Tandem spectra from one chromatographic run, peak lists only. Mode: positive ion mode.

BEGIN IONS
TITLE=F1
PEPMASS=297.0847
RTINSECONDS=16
80.9993 74
110.0318 57
122.0339 999
123.0410 183
124.0477 38
144.0138 26
150.0325 22
163.0677 29
188.0909 60
189.0903 22
192.0324 33
205.1194 53
221.0629 23
261.0990 22
269.0868 26
297.0861 114
END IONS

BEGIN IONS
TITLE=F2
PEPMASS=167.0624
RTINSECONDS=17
80.9988 497
82.0007 27
84.9148 999
100.9665 68
102.9295 205
104.9612 23
108.0406 22
118.9796 81
120.0448 40
120.9436 77
122.0343 175
136.9937 156
137.9967 63
138.9551 46
138.9940 38
139.0635 127
139.9698 50
142.0038 23
143.9635 35
160.0129 27
161.9749 28
167.0623 46
END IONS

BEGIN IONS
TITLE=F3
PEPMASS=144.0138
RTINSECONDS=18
80.0035 23
85.9736 22
98.9843 29
111.9822 325
112.9902 999
113.9939 72
114.9865 34
126.0003 241
127.0036 26
144.0140 276
END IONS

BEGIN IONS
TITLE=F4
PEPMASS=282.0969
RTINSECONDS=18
80.9998 35
82.0059 28
110.0317 327
111.0339 27
122.0339 159
123.0417 999
124.0489 486
125.0526 35
137.0470 99
139.0642 24
144.0137 79
165.0462 130
186.0834 111
204.0861 26
221.1160 99
249.1149 35
253.0924 142
280.1749 37
280.2050 28
282.0935 63
END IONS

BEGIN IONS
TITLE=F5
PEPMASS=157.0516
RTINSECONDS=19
60.0320 31
74.8836 999
76.8810 178
84.9166 39
91.0117 32
98.9346 24
115.0153 72
115.9196 48
121.0526 40
127.0073 116
127.9776 25
130.0287 111
131.0320 32
132.0457 36
136.9938 78
138.0315 25
142.0296 54
143.0398 174
154.0355 24
157.0504 58
END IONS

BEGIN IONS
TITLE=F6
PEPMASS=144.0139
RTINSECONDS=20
70.9467 20
80.0030 25
84.9658 22
85.9729 20
98.9847 27
111.9819 359
112.9901 999
113.9936 64
114.9868 38
126.0005 268
144.0136 283
END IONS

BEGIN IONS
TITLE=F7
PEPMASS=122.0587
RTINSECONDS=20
76.9914 37
79.0081 86
80.0088 24
81.0243 67
92.0092 18
95.0055 33
96.0039 20
105.0041 76
106.0246 274
107.0087 26
107.0319 259
108.0371 20
109.0125 20
120.0426 88
122.0585 999
END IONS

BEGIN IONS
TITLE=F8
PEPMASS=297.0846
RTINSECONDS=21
80.9989 59
101.9969 24
110.0331 27
122.0339 999
123.0405 157
130.9814 28
144.0139 65
148.0099 30
188.0902 61
192.0317 46
205.1186 39
221.0618 24
297.0860 109
END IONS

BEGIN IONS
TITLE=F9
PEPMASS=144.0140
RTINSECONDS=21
70.9465 22
80.0037 23
85.9741 24
98.9844 32
111.9821 342
112.9902 999
113.9939 70
114.9864 40
126.0007 264
144.0138 281
END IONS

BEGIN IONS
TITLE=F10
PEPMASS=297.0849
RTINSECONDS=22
80.9994 72
106.9572 39
110.0315 40
122.0337 999
123.0388 163
130.9786 24
144.0147 47
148.0101 47
150.0352 29
162.0705 35
188.0874 47
189.0886 32
192.0329 65
205.1185 45
297.0851 114
END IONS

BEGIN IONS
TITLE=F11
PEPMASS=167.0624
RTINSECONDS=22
72.0326 57
79.0066 54
80.9989 999
82.0022 77
84.9146 343
95.0062 44
103.0117 51
120.0423 108
120.9412 56
121.0232 44
122.0329 231
123.0421 132
123.9869 46
136.0394 49
136.9934 209
138.0168 44
139.0619 253
139.9703 50
140.0647 44
149.0475 45
165.0406 49
167.0633 159
END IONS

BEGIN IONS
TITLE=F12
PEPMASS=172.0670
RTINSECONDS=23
68.0001 67
68.9841 34
84.9140 56
86.0163 37
88.9083 32
90.8611 143
98.9338 55
102.9295 27
104.0091 51
106.0239 30
108.8755 42
115.0160 26
124.0391 61
126.8896 27
128.0094 26
131.8929 62
142.0488 47
145.0414 29
146.0279 30
149.9087 40
155.0291 34
172.0678 999
END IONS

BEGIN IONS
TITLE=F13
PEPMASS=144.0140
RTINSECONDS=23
70.9470 20
98.9840 25
111.9824 365
112.9901 999
113.9944 60
114.9864 38
126.0003 243
144.0139 285
END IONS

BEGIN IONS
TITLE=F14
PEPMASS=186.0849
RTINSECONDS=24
80.9988 12
82.0200 169
83.0052 25
84.9145 27
94.0211 22
98.9338 21
100.0343 45
101.9102 13
102.8501 30
110.0569 16
116.9464 26
118.9815 15
120.0433 14
128.0268 11
134.9594 11
138.0587 18
138.9803 11
140.0761 11
144.0502 16
150.9354 12
168.0723 26
186.0849 999
END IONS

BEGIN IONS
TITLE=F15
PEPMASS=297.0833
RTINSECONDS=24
80.9993 53
101.9954 28
106.9579 102
110.0321 21
112.9667 22
122.0335 999
123.0399 146
124.0462 21
130.9810 41
144.0132 31
147.0537 28
148.0088 64
150.0325 22
163.0681 25
179.9834 24
188.0899 63
189.0879 22
205.1189 45
221.0617 31
269.0870 42
297.0847 107
END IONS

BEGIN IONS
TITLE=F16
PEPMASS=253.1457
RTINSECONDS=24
80.9988 999
104.9972 52
108.0141 51
110.0333 104
116.9488 51
119.0195 55
122.0339 776
123.0406 810
124.0487 315
130.0504 57
139.0631 226
158.1234 53
162.0727 55
163.0665 114
171.9385 53
179.0220 160
192.0329 157
206.1055 76
210.0454 442
220.0544 159
221.1168 54
251.0761 173
END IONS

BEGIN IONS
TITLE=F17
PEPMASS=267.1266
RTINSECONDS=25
80.9990 307
105.0288 37
110.0294 64
118.0476 34
122.0335 999
123.0409 566
124.0494 276
137.0466 60
139.0623 202
144.0124 63
149.0632 50
150.0337 40
163.0587 37
167.0612 64
209.1147 353
210.1129 45
221.1196 54
237.1114 232
239.1293 178
249.1183 46
265.1719 83
267.1245 239
END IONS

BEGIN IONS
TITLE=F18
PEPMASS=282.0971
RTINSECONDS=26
82.0065 22
107.0201 26
110.0315 374
111.0346 25
122.0343 68
123.0417 999
124.0492 556
125.0530 37
137.0471 83
139.0635 27
144.0141 71
165.0465 29
186.0817 24
204.0872 65
221.1162 131
223.0774 40
249.1143 32
253.0915 188
254.0951 25
282.0934 21
END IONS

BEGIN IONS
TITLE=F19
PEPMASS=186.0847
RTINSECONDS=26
82.0197 239
83.0034 57
83.0212 22
84.9146 16
94.0217 31
95.0079 13
96.0378 20
100.0342 59
102.8521 13
110.0562 11
120.0442 10
132.0449 11
134.9601 13
136.9937 9
138.0560 19
138.9830 18
143.8856 10
144.0452 11
152.9743 9
156.0667 10
162.9881 10
186.0851 999
END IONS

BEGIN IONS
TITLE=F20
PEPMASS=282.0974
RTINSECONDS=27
82.0067 26
107.0196 23
110.0315 476
111.0347 22
122.0334 63
123.0416 999
124.0493 587
125.0524 45
137.0471 107
139.0626 37
144.0140 83
165.0461 23
204.0876 58
221.1160 118
223.0782 34
249.1141 29
253.0912 154
254.0965 26
END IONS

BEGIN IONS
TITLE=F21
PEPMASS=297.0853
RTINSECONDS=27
80.9989 73
122.0336 999
123.0397 127
147.0560 23
150.0328 24
163.0670 20
188.0893 58
192.0320 25
205.1194 36
269.0886 25
297.0852 110
END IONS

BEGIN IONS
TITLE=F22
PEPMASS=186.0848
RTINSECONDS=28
79.0081 11
82.0196 204
83.0040 42
84.0060 8
84.9153 10
94.0219 26
95.0050 7
100.0339 61
109.0252 13
110.0557 21
116.9477 8
117.0290 8
120.0407 8
122.0600 8
134.9589 10
136.9928 13
138.0574 31
144.0494 7
152.9729 9
160.0478 7
168.0694 7
186.0846 999
END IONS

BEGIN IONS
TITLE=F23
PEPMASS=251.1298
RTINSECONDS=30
80.9989 564
82.0037 55
85.0220 83
122.0338 729
123.0413 797
124.0470 141
136.0758 84
139.0632 677
160.0554 46
167.0616 101
179.0222 213
183.0302 68
192.0300 86
203.9150 54
206.1039 183
210.0440 426
219.1010 59
220.0551 292
221.1155 53
249.1136 83
249.1748 999
251.1321 101
END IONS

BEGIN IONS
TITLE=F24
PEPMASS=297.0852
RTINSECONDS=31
80.9989 75
122.0339 999
123.0398 149
147.0581 22
188.0897 64
192.0319 23
205.1194 51
269.0876 27
297.0854 113
END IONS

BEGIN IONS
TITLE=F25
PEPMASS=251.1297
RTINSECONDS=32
80.9987 452
85.0204 79
98.9312 45
110.0319 71
122.0332 586
123.0420 838
124.0492 98
136.0774 104
139.0630 523
163.0642 41
167.0644 74
179.0217 234
183.0273 70
192.0330 54
206.1022 120
210.0448 507
211.0470 50
220.0535 289
221.1170 137
249.1145 153
249.1754 999
251.1261 42
END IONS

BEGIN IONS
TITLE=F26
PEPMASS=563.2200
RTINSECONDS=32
110.0322 449
122.0339 163
123.0411 938
124.0494 999
125.0551 49
144.0135 66
167.0626 62
221.1153 171
223.0775 49
233.0643 51
249.1138 95
253.0906 271
254.0972 68
263.0785 196
264.0843 227
265.0908 50
281.0901 85
282.0981 73
283.1042 169
297.0909 50
545.2030 47
563.2180 279
END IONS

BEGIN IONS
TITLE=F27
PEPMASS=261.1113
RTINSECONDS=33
114.9811 157
123.0413 44
146.0369 46
147.0448 260
148.0429 47
149.0493 161
173.0516 118
178.0040 82
191.0268 187
192.0310 45
195.0336 70
199.0716 377
200.0813 73
204.0337 60
216.0355 57
217.0296 73
222.0463 170
231.0467 132
232.0550 798
233.0625 185
245.0677 108
261.1112 999
END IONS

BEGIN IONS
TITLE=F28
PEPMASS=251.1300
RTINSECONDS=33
80.9988 202
110.0309 41
114.0550 26
122.0337 304
123.0415 383
124.0470 39
136.0776 86
137.0547 33
139.0633 164
150.0943 40
152.0087 35
179.0215 151
183.0312 45
192.0323 69
204.0880 33
206.1042 31
210.0455 366
211.0493 43
220.0545 200
221.1165 78
249.1140 83
249.1756 999
END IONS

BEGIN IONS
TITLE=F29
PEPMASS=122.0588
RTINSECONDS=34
76.9911 78
79.0082 261
80.0054 47
95.0073 195
105.0049 145
106.0238 177
107.0330 317
120.0428 106
122.0588 999
END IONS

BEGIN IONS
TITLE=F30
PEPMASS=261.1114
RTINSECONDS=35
114.9815 185
133.0283 45
147.0464 259
148.0425 77
149.0495 148
151.9993 51
158.0407 44
173.0536 83
178.0021 45
191.0239 130
195.0330 70
199.0713 470
200.0810 78
212.0825 50
216.0342 44
217.0309 55
222.0457 208
231.0451 167
232.0548 774
233.0627 196
245.0645 192
261.1119 999
END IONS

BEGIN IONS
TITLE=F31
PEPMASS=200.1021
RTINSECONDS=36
80.0031 33
91.0104 53
95.0447 35
96.0382 241
97.0223 81
100.8956 31
108.9181 40
113.9214 37
114.0531 59
114.9336 37
115.0179 27
118.9045 74
122.0599 28
123.0433 39
134.9619 54
136.9184 136
148.9475 50
152.0768 86
156.0481 36
174.9545 67
194.9614 43
200.1019 999
END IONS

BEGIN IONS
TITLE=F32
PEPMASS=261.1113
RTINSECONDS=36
114.9823 210
122.0314 93
146.0377 88
147.0455 329
148.0437 98
149.0486 198
165.0087 65
173.0532 92
178.0022 76
191.0228 114
195.0328 119
199.0708 576
200.0769 149
212.0815 103
215.0271 82
216.0352 67
222.0455 213
231.0474 209
232.0554 924
233.0648 285
245.0645 239
261.1114 999
END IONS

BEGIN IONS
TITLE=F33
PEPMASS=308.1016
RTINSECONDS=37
80.9995 95
110.0308 41
122.0334 999
123.0413 941
137.0472 55
139.0621 52
141.0141 35
144.0132 51
150.0342 64
159.0277 371
160.0293 35
160.0546 36
163.0657 47
167.0612 30
187.0245 29
191.1027 31
204.0828 37
221.1131 60
263.0774 41
306.1490 59
306.1864 45
308.1024 301
END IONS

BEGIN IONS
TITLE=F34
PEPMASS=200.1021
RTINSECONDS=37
90.9048 28
93.0292 43
96.0379 291
97.0231 126
97.0416 25
108.0420 28
110.0326 23
111.0409 23
114.0540 74
118.9039 60
123.0425 35
124.0742 24
130.0318 29
134.9606 46
136.9193 40
139.0397 25
149.9506 29
153.9212 23
154.0509 32
156.0497 24
176.9517 28
200.1021 999
END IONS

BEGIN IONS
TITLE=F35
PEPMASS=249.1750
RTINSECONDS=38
80.9988 16
107.0448 12
114.0519 26
122.0342 15
123.0421 30
135.0297 12
136.0764 48
148.9568 10
150.0955 27
152.0760 8
179.0228 80
183.0303 11
192.0302 30
203.9103 13
204.9160 14
210.0450 140
211.0461 12
219.0451 8
220.0538 85
221.1170 10
247.1593 23
249.1754 999
END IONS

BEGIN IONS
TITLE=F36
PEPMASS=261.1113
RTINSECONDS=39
110.0320 35
114.9824 101
122.0321 38
123.0418 45
135.0448 35
147.0452 94
148.0437 46
149.0486 64
156.1051 36
174.0477 33
189.0638 38
190.0142 35
191.0292 66
199.0716 262
200.0772 49
201.0882 47
222.0455 141
231.0475 158
232.0544 291
233.0628 70
245.0653 51
261.1102 999
END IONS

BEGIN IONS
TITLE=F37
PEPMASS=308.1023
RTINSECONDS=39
80.9992 222
110.0330 67
122.0337 999
123.0410 947
124.0449 43
132.0097 45
137.0485 90
139.0629 102
141.0130 60
144.0142 58
149.0574 39
150.0327 84
152.0428 46
157.0531 85
159.0271 331
174.0717 66
187.0257 44
203.0984 49
219.1004 52
263.0818 46
306.1368 66
308.1019 360
END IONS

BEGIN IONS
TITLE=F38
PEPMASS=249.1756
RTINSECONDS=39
80.9983 15
114.0511 32
122.0324 19
123.0414 24
135.0700 10
136.0773 49
139.0629 9
148.9569 18
150.0942 27
152.0110 10
179.0218 76
180.0246 17
183.0289 40
192.0307 46
203.9134 22
204.9205 23
210.0435 201
211.0488 13
219.0468 10
220.0547 151
247.1616 18
249.1753 999
END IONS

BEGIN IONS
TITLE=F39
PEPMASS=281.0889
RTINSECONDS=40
80.9990 71
82.0064 34
110.0315 101
122.0337 170
123.0417 999
124.0476 136
165.0468 69
221.1162 26
253.1445 24
281.0888 143
END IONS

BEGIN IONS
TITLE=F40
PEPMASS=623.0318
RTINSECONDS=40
287.9309 38
289.9265 40
329.9435 35
331.9410 105
351.9464 74
393.9595 165
413.9670 118
415.9636 121
455.9795 136
457.9781 53
475.9882 185
477.9831 335
540.0034 888
541.0043 96
558.0143 280
559.0139 35
623.0322 999
END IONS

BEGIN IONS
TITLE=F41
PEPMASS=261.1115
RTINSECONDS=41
98.9300 36
101.0279 29
123.0395 28
137.0011 33
147.0466 66
148.0450 33
149.0459 30
154.0482 29
156.1077 27
157.0532 27
174.0710 33
186.0989 28
191.0253 73
199.0723 106
203.0923 34
215.0278 49
222.0467 68
232.0540 210
233.0615 41
245.0640 32
259.1328 36
261.1117 999
END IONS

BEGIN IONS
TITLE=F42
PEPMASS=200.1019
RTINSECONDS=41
82.0223 30
90.9047 36
96.0381 326
97.0209 58
97.0384 32
108.9195 35
114.0525 51
115.0551 30
118.9049 85
123.0419 30
131.9434 32
132.9213 29
136.9168 29
143.0405 42
146.9254 46
151.9440 28
152.9726 30
153.9197 30
170.0276 36
174.9422 30
184.0498 31
200.1023 999
END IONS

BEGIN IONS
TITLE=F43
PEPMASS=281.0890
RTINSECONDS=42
80.9988 49
82.0066 38
110.0314 69
122.0336 137
123.0418 999
124.0471 122
160.0116 26
165.0470 61
281.0894 141
END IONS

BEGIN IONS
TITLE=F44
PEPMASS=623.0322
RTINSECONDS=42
289.9243 46
331.9398 90
351.9492 66
353.9460 35
393.9604 153
413.9672 97
415.9642 106
455.9816 153
457.9770 40
475.9877 167
477.9835 304
540.0032 841
541.0052 89
558.0128 268
623.0314 999
END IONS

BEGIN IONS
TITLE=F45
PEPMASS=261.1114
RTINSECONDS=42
122.0340 28
147.0462 28
148.0423 30
149.0468 47
155.0533 38
162.0609 26
165.0310 36
173.0537 51
173.0842 26
175.1008 26
186.0291 26
186.0684 28
191.0241 27
196.0882 26
199.0496 35
199.0725 67
215.0939 27
222.0444 56
232.0552 170
233.0573 39
259.1299 38
261.1113 999
END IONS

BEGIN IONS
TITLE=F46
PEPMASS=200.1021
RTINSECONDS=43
72.8910 35
81.0100 37
90.9046 40
96.0392 220
97.0229 62
97.0403 50
114.0502 81
118.9028 49
122.0306 40
124.0748 60
131.9397 36
132.9232 31
134.0621 40
135.9109 35
136.9160 91
143.0411 33
148.9416 36
153.9249 38
154.9304 35
155.0297 39
165.0765 30
200.1018 999
END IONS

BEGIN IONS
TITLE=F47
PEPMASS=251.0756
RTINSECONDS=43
80.9986 53
98.9825 33
122.0334 55
123.0416 54
165.0183 61
178.0132 31
179.0236 378
180.0287 34
181.0181 34
183.0299 74
186.9080 32
192.0325 119
193.0306 32
203.9125 53
204.9183 49
210.0444 999
211.0481 80
220.0539 556
221.0549 54
231.0990 35
249.1749 362
251.0765 470
END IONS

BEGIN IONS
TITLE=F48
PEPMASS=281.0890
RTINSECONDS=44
80.9988 37
82.0072 38
110.0314 75
122.0339 116
123.0416 999
124.0470 99
144.0148 21
160.0114 23
165.0464 72
281.0895 150
END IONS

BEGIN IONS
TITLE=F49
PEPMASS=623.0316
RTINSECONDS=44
289.9270 42
291.9224 37
331.9408 74
351.9481 70
373.9527 38
393.9606 163
395.9565 36
413.9683 98
415.9643 92
455.9788 111
457.9771 48
475.9885 164
477.9835 312
540.0029 790
541.0046 96
558.0148 290
559.0165 41
623.0321 999
END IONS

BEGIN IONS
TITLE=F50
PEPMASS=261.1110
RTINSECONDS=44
114.9831 26
119.0446 23
122.0226 25
123.0423 25
132.0195 28
144.0460 25
147.0445 32
147.0819 25
156.1042 31
160.0653 31
173.0531 55
174.0684 24
186.0646 28
188.1164 27
193.0359 26
200.0812 28
204.0880 27
207.0309 33
231.0470 40
232.0586 49
259.1321 32
261.1112 999
END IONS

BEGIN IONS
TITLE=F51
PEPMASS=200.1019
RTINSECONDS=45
91.0105 34
96.0388 320
97.0242 105
102.0507 40
108.0374 47
108.9175 32
114.0529 52
118.9044 45
124.0726 39
128.0263 34
131.9392 35
134.0594 40
135.0444 33
136.9192 39
152.0755 60
152.9758 34
153.9251 38
154.0534 33
174.9427 60
177.9288 34
194.9644 41
200.1021 999
END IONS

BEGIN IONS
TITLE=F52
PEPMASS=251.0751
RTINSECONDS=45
91.0109 52
123.0417 53
152.0078 61
165.0111 45
178.0149 67
179.0227 385
180.0238 41
181.0204 52
183.0289 73
186.9133 43
192.0324 226
203.9124 140
204.9209 36
210.0446 999
211.0490 95
212.0432 59
220.0540 686
221.0568 41
234.0467 41
249.1352 36
249.1746 286
251.0750 599
END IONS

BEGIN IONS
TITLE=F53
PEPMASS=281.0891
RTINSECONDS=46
80.9993 55
82.0066 47
110.0317 113
122.0338 125
123.0417 999
124.0478 222
137.0468 25
144.0132 40
160.0095 22
165.0469 103
204.0881 20
221.1175 24
253.0907 30
281.0894 186
END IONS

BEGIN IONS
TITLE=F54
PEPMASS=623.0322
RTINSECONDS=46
287.9310 34
289.9271 46
290.9116 36
291.9204 35
331.9392 81
351.9473 78
353.9452 41
393.9603 171
413.9685 121
415.9632 101
455.9809 169
457.9791 56
475.9883 198
477.9835 312
540.0034 853
541.0065 110
558.0145 312
623.0322 999
END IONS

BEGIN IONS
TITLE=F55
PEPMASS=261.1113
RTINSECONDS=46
98.9341 29
114.9679 35
122.0327 27
130.9423 29
132.0455 37
133.0246 45
147.0391 41
148.9551 40
149.0426 41
152.0727 36
157.0499 33
160.0551 60
165.0505 29
167.0499 32
178.0384 32
186.0586 34
200.0731 27
200.1181 29
218.1271 32
232.0586 65
259.1534 36
261.1115 999
END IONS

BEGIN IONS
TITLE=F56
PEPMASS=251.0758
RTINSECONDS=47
105.0031 51
122.0343 75
123.0387 50
126.0012 42
148.9565 69
168.8956 49
178.0148 59
179.0228 453
180.0217 42
183.0303 130
186.9086 44
190.0967 44
192.0316 207
203.9124 165
204.9184 85
210.0446 999
211.0468 67
212.0412 47
220.0534 580
221.0555 83
249.1760 167
251.0759 578
END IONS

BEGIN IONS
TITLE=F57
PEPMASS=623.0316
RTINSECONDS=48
269.9197 36
287.9312 40
289.9247 47
331.9389 89
351.9461 79
393.9610 159
413.9681 108
415.9651 117
455.9813 173
457.9741 47
475.9868 199
477.9838 318
478.9856 38
540.0029 886
541.0055 88
558.0134 298
623.0321 999
END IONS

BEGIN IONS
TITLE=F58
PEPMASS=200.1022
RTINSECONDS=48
72.8891 41
74.9070 49
79.0055 28
81.0114 27
81.0249 43
91.0110 28
96.0378 409
97.0217 66
97.0429 36
108.0386 30
114.0521 44
124.0736 37
136.9170 42
146.0598 30
148.9442 34
150.9361 31
152.0744 42
154.0533 45
174.9570 55
176.9534 69
194.9617 34
200.1026 999
END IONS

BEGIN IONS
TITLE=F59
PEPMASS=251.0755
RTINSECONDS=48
123.0430 33
148.9562 37
152.0052 37
152.0371 35
165.0037 35
179.0219 406
181.0179 34
183.0293 99
186.9060 63
187.0947 34
192.0316 183
203.9152 101
204.9231 51
209.0441 32
210.0448 999
211.0489 73
212.0411 63
220.0544 609
221.0585 40
233.0612 36
249.1753 96
251.0759 554
END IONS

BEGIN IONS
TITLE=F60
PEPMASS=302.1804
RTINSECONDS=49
79.0084 60
84.0359 67
89.0149 89
95.0435 161
102.0505 999
103.0531 86
107.0443 79
109.0607 58
110.0303 57
122.0327 93
123.0417 78
123.0805 643
128.0693 180
137.0034 63
151.0489 81
152.9754 76
157.0560 118
163.0824 57
216.0907 61
240.9950 68
263.8809 71
302.1829 180
END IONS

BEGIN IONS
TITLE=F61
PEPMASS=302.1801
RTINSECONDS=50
80.9990 37
81.0245 79
84.0364 84
89.0155 68
95.0407 56
102.0499 999
121.0652 39
123.0420 52
123.0792 341
124.0459 47
125.0569 45
128.0687 48
133.0659 35
144.0132 58
145.0663 43
157.0513 84
173.0648 53
187.0957 36
190.0203 40
212.9953 48
300.1513 44
302.1794 162
END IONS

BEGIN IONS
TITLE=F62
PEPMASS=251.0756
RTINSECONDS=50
135.0299 65
147.0489 36
148.9577 34
152.0082 68
165.0061 64
178.0151 73
179.0221 298
180.0266 53
183.0302 168
186.9069 38
192.0321 181
203.9129 93
204.9204 71
210.0444 999
211.0458 42
212.0388 59
220.0545 555
221.0597 52
234.0511 36
249.1537 60
249.1760 142
251.0762 619
END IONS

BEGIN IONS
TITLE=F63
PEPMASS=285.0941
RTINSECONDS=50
80.9987 227
82.0062 51
109.0230 46
110.0318 220
111.0355 52
122.0332 366
123.0418 999
124.0471 330
125.0477 70
136.0178 58
139.0639 78
148.9545 53
149.0627 54
157.0519 46
165.0471 59
249.1140 55
257.0958 234
259.0919 83
263.8891 46
283.0818 48
283.1374 64
285.0954 286
END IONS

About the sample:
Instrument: impact HD
Study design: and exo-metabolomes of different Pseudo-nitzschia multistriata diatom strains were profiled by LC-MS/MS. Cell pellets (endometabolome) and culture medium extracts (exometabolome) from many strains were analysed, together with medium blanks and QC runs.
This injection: material: culture supernatant (exometabolome); extract: methanol; C18 solid phase extraction; run type: medium control
Project: Pseudo-nitzschia multistriata
